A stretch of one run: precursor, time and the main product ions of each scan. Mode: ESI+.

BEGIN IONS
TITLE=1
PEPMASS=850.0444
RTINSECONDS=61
132.9878 14
175.0321 11
227.1600 11
265.1308 11
487.7311 12
506.8988 12
599.7142 12
807.9970 100
808.9971 26
809.0312 11
END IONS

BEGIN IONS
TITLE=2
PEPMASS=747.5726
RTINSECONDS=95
164.0064 6
184.0732 100
185.0748 29
186.0753 7
203.1725 10
294.3150 7
361.2775 9
437.1996 6
603.5380 21
604.5369 9
END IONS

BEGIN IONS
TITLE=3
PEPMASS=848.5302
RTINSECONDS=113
155.0701 15
184.0730 69
510.7054 15
665.2123 15
731.4985 25
765.6702 15
786.5812 15
788.5449 24
790.5684 100
844.6264 19
END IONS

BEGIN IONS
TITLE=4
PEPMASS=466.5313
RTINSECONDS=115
134.0399 10
265.1537 9
276.9844 11
286.2984 12
307.1104 10
312.1228 9
355.2655 13
373.3627 11
464.3082 10
466.5337 100
END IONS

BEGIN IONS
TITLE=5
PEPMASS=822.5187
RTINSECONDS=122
125.0086 10
146.9823 17
184.0738 100
185.0776 11
759.5989 8
760.5385 8
764.5538 13
818.6086 8
819.6075 10
820.6277 14
END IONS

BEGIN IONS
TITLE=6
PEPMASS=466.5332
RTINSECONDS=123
79.0439 8
184.0721 22
226.0440 8
242.2885 9
255.2204 9
295.3323 8
310.3447 11
337.0994 9
338.1038 8
466.5331 100
END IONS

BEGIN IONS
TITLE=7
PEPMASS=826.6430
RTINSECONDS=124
145.0247 11
184.0724 100
361.2667 10
687.5512 12
764.5294 15
765.5540 12
768.5875 10
769.5065 12
788.4445 10
823.5292 17
END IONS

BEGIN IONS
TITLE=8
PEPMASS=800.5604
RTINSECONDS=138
146.9807 15
164.0103 15
184.0730 100
185.0731 38
186.0752 18
361.2727 16
621.4786 15
796.5286 18
797.5192 13
800.5516 17
END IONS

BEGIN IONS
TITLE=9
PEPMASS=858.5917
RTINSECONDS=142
184.0746 100
185.0750 27
674.5114 27
675.5291 48
790.5734 36
797.5300 22
798.5518 18
799.5224 40
800.5222 24
858.5995 49
END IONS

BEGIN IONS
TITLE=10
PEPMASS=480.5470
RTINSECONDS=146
124.0825 8
161.0907 8
168.0934 11
184.8873 11
254.2747 10
256.3029 8
263.8731 8
270.3370 8
337.1465 9
480.5475 100
END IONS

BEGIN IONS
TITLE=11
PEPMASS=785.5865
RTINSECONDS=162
124.0850 10
146.9814 15
184.0736 100
185.0777 15
371.8630 6
601.5222 11
607.5026 6
731.4944 9
782.5848 11
783.5674 8
END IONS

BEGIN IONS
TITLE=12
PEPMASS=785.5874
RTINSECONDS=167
97.1030 8
99.1152 7
133.8352 7
146.9816 13
184.0736 100
185.0800 21
201.1677 7
602.5211 8
655.4821 9
785.5820 13
END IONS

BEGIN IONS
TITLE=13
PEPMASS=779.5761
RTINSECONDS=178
93.0713 35
133.1073 37
146.9835 30
164.0075 55
184.0737 100
361.2747 43
387.2952 63
392.2851 31
639.5726 29
640.5677 49
END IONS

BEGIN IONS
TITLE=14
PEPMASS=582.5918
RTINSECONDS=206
103.0401 17
162.0586 16
176.0647 19
202.8996 16
281.2918 42
282.2780 100
283.2783 25
299.3073 28
312.2632 15
537.5294 19
END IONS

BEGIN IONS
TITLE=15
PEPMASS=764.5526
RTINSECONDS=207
146.9838 11
177.1081 10
184.0726 100
184.1071 9
279.2751 10
321.3278 10
352.8976 10
638.4576 9
705.4849 11
708.4950 9
END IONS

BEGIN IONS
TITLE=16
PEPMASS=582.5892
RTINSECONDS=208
80.9497 15
175.1293 15
182.8924 15
211.0871 16
239.2653 15
281.2928 17
282.2783 100
283.2830 20
299.3067 29
537.5370 35
END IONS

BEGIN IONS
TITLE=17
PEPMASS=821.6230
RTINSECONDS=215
125.1276 10
164.0004 10
184.0738 100
185.0804 12
256.0750 10
386.1414 12
389.0570 12
471.7175 12
483.0403 11
698.4772 11
END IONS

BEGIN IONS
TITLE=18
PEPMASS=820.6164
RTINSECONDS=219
102.0356 12
133.0956 14
146.9865 20
184.0722 100
185.0771 13
226.9503 17
816.5892 18
817.5770 13
818.5708 15
820.6089 18
END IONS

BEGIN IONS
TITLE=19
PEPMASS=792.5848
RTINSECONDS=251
111.1209 12
146.9817 26
184.0736 100
185.0769 16
221.0629 12
226.9598 12
588.5370 12
611.5003 14
731.4934 21
792.5779 22
END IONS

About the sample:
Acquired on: maXis
Run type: blank
Method: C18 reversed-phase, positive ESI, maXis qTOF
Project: Cross Sectional CF Sputum Samples
